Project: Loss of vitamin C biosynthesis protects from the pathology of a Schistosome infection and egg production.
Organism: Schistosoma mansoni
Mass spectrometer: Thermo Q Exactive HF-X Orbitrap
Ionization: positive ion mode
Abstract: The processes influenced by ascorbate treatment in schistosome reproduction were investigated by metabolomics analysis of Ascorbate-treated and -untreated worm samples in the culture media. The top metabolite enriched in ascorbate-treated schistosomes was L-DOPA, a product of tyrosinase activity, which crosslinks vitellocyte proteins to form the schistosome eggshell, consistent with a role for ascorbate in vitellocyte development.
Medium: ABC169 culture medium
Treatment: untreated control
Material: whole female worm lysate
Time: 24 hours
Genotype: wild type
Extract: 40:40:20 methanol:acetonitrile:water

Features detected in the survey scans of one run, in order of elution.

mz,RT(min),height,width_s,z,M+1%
248.058,3.62,1.4e5,16,-,-
158.153,3.62,9.2e4,15,-,-
219.133,3.62,8.7e4,11,-,-
464.143,3.62,7.1e4,10,-,-
118.122,3.63,1.3e6,5,-,-
429.087,3.63,2.2e5,13,-,-
446.119,3.63,1.7e5,16,-,-
146.117,3.63,1.2e5,9,-,-
447.115,3.63,9.6e4,10,-,-
89.071,3.63,8.7e4,10,-,-
189.123,3.65,1.7e5,17,-,-
225.390,3.65,1.7e5,7,-,-
313.142,3.65,1.4e5,28,-,-
118.110,3.71,1.8e6,8,-,-
638.306,3.71,1.4e5,17,-,-
462.144,3.73,4.1e5,28,-,-
295.102,3.73,1.1e5,7,-,-
119.083,3.75,6.3e5,20,-,-
80.049,3.75,1.9e5,31,-,-
144.927,3.75,1.7e5,23,-,-
82.052,3.75,1.6e5,34,-,-
309.125,3.75,1.5e5,13,-,-
102.091,3.77,2.3e6,14,1,7
127.123,3.77,1.7e6,5,-,-
104.107,3.77,1.7e6,5,-,-
246.186,3.77,1.2e6,9,1,9
84.081,3.77,8.6e5,15,-,-
79.989,3.77,7.7e5,6,-,-
245.190,3.77,4.9e5,5,-,-
105.042,3.77,4.6e5,9,-,-
320.261,3.77,4.0e5,9,-,-
354.284,3.77,1.3e5,11,-,-
121.039,3.77,1.3e5,11,-,-
172.152,3.77,1.3e5,21,-,-
165.113,3.77,1.2e5,17,-,-
734.565,3.77,1.1e5,17,-,-
762.589,3.77,1.0e5,7,-,-
280.190,3.77,8.3e4,16,-,-
101.071,3.81,2.3e5,11,-,-
97.039,3.81,1.5e5,34,-,-
159.112,3.81,1.2e5,25,-,-
127.086,3.81,1.1e5,17,-,-
348.325,3.81,1.1e5,11,-,-
319.258,3.83,2.1e6,8,-,-
235.201,3.83,1.4e6,15,-,-
74.060,3.83,8.8e5,10,-,-
478.320,3.83,5.8e5,10,-,-
119.126,3.83,2.8e5,9,-,-
130.049,3.83,2.4e5,21,-,-
546.398,3.83,2.1e5,5,-,-
502.371,3.83,2.0e5,17,-,-
227.211,3.83,2.0e5,16,-,-
732.550,3.83,1.4e5,33,-,-
663.450,3.83,1.3e5,30,-,-
590.423,3.83,1.2e5,11,-,-
248.169,3.83,1.1e5,11,-,-
208.169,3.83,1.1e5,14,-,-
458.347,3.83,1.0e5,23,-,-
97.076,3.84,2.7e5,20,-,-
81.045,3.84,1.8e5,31,-,-
326.206,3.84,1.4e5,15,-,-
96.922,3.84,1.3e5,13,-,-
203.177,3.84,1.1e5,15,-,-
243.133,3.88,2.0e5,17,-,-
127.123,3.90,9.3e5,5,-,-
119.083,3.90,8.6e5,7,-,-
100.112,3.90,2.5e5,18,-,-
114.055,3.90,2.5e5,18,-,-
239.175,3.90,2.3e5,13,-,-
269.106,3.90,1.9e5,25,-,-
72.081,3.90,1.8e5,13,-,-
137.045,3.90,1.7e5,20,-,-
213.159,3.90,1.4e5,22,-,-
213.122,3.90,1.3e5,11,-,-
248.058,3.90,1.3e5,20,-,-
77.869,3.90,1.1e5,24,-,-
464.141,3.90,7.2e4,13,-,-
232.190,3.92,1.5e5,8,-,-
77.881,3.92,1.0e5,16,-,-
87.044,3.92,8.1e4,13,-,-
113.107,3.94,1.8e5,16,-,-
785.584,3.94,8.8e4,18,-,-
651.794,3.96,3.9e5,8,-,-
203.138,3.96,2.0e5,17,-,-
131.117,3.98,7.4e5,52,-,-
186.185,3.98,6.2e5,13,-,-
120.093,3.98,3.2e5,15,-,-
172.094,3.98,2.9e5,7,-,-
162.075,3.98,1.9e5,41,-,-
130.086,3.98,1.9e5,29,-,-
109.076,3.98,1.9e5,21,-,-
323.195,3.98,1.7e5,6,-,-
117.102,3.98,1.6e5,24,-,-
228.268,3.98,1.6e5,25,-,-
458.345,3.98,1.5e5,6,-,-
133.105,3.98,1.4e5,23,-,-
155.154,3.98,1.2e5,8,-,-
104.107,4.00,2.4e6,5,-,-
119.126,4.00,1.7e5,7,-,-
309.126,4.00,1.6e5,8,-,-
397.207,4.00,1.3e5,9,-,-
140.099,4.00,1.1e5,6,-,-
219.133,4.00,1.0e5,11,-,-
87.100,4.00,1.0e5,7,-,-
89.071,4.00,8.9e4,10,-,-
563.258,4.02,1.6e5,7,-,-
136.061,4.06,1.1e6,14,-,-
119.085,4.06,2.5e5,3,-,-
111.091,4.06,1.2e5,6,-,-
139.050,4.09,2.4e5,24,-,-
157.045,4.11,3.8e5,6,-,-
761.585,4.11,3.1e5,8,-,-
463.145,4.11,2.1e5,24,-,-
118.440,4.11,2.0e5,21,-,-
419.314,4.11,1.5e5,16,-,-
268.103,4.13,2.2e6,20,-,-
114.091,4.13,7.5e5,8,-,-
239.105,4.13,7.0e5,14,-,-
138.091,4.13,5.2e5,7,-,-
225.388,4.13,5.1e5,13,-,-
135.120,4.13,3.6e5,10,-,-
377.143,4.13,3.4e5,8,-,-
125.071,4.13,2.9e5,7,-,-
199.107,4.13,2.1e5,20,-,-
865.960,4.13,1.8e5,16,-,-
128.953,4.13,1.7e5,18,-,-
837.615,4.13,1.3e5,10,-,-
89.508,4.13,1.2e5,14,-,-
251.195,4.15,2.0e6,18,1,11
225.390,4.15,4.4e5,7,-,-
233.149,4.21,4.6e5,25,-,-
130.049,4.21,1.8e5,16,-,-
119.091,4.23,5.3e5,17,-,-
119.083,4.25,1.0e6,7,-,-
121.039,4.25,3.2e5,15,-,-
118.076,4.27,1.4e6,10,-,-
229.154,4.27,4.8e5,24,-,-
81.045,4.27,1.9e5,10,-,-
402.178,4.27,1.7e5,9,-,-
118.078,4.29,2.2e6,7,-,-
118.094,4.29,1.9e6,6,-,-
118.075,4.29,9.4e5,7,-,-
118.424,4.29,4.5e5,8,-,-
117.734,4.29,2.1e5,13,-,-
97.039,4.29,1.3e5,6,-,-
118.061,4.30,2.4e6,5,-,-
231.144,4.30,1.5e6,14,-,-
144.927,4.30,4.3e5,5,-,-
515.167,4.30,3.5e5,13,-,-
111.055,4.30,3.0e5,25,-,-
96.044,4.30,2.0e5,8,-,-
215.138,4.30,1.8e5,7,-,-
199.180,4.30,1.7e5,16,-,-
430.241,4.30,1.5e5,8,-,-
352.243,4.30,1.5e5,7,-,-
172.152,4.30,1.4e5,9,-,-
159.112,4.30,1.2e5,8,-,-
123.055,4.32,1.4e6,50,-,-
136.047,4.32,3.8e5,13,-,-
78.955,4.32,2.2e5,11,-,-
126.055,4.34,2.5e5,10,-,-
152.021,4.36,3.2e5,11,-,-
77.868,4.36,1.6e5,16,-,-
221.084,4.36,1.5e5,14,-,-
119.083,4.38,1.5e6,13,-,-
225.389,4.38,6.2e5,13,-,-
171.112,4.38,4.2e5,31,-,-
128.070,4.38,4.0e5,69,-,-
84.044,4.38,3.6e5,27,-,-
84.064,4.38,3.0e5,13,-,-
160.901,4.38,2.0e5,9,-,-
100.075,4.38,1.7e5,11,-,-
187.126,4.38,1.5e5,25,-,-
104.107,4.40,8.8e5,9,-,-
782.567,4.40,7.0e5,15,-,-
810.598,4.40,4.9e5,34,-,-
127.123,4.40,4.3e5,10,-,-
728.407,4.40,3.9e5,17,-,-
332.330,4.40,3.8e5,30,-,-
112.086,4.40,3.3e5,14,-,-
230.139,4.40,2.0e5,11,-,-
124.087,4.42,6.2e5,15,-,-
836.613,4.42,2.5e5,33,-,-
313.142,4.42,1.8e5,18,-,-
115.086,4.44,6.6e5,11,-,-
146.081,4.44,3.0e5,13,-,-
209.102,4.44,2.8e5,17,-,-
728.907,4.46,3.3e5,16,-,-
402.178,4.46,2.0e5,15,-,-
114.091,4.48,6.0e5,23,-,-
77.823,4.48,1.9e5,37,-,-
118.082,4.50,2.4e6,17,-,-
170.128,4.50,7.4e5,33,-,-
90.091,4.50,3.6e5,31,-,-
689.400,4.50,2.4e5,8,-,-
275.118,4.50,2.3e5,15,-,-
74.097,4.51,7.8e5,7,-,-
130.050,4.51,2.7e5,16,-,-
77.879,4.51,1.5e5,23,-,-
462.144,4.53,6.3e5,31,-,-
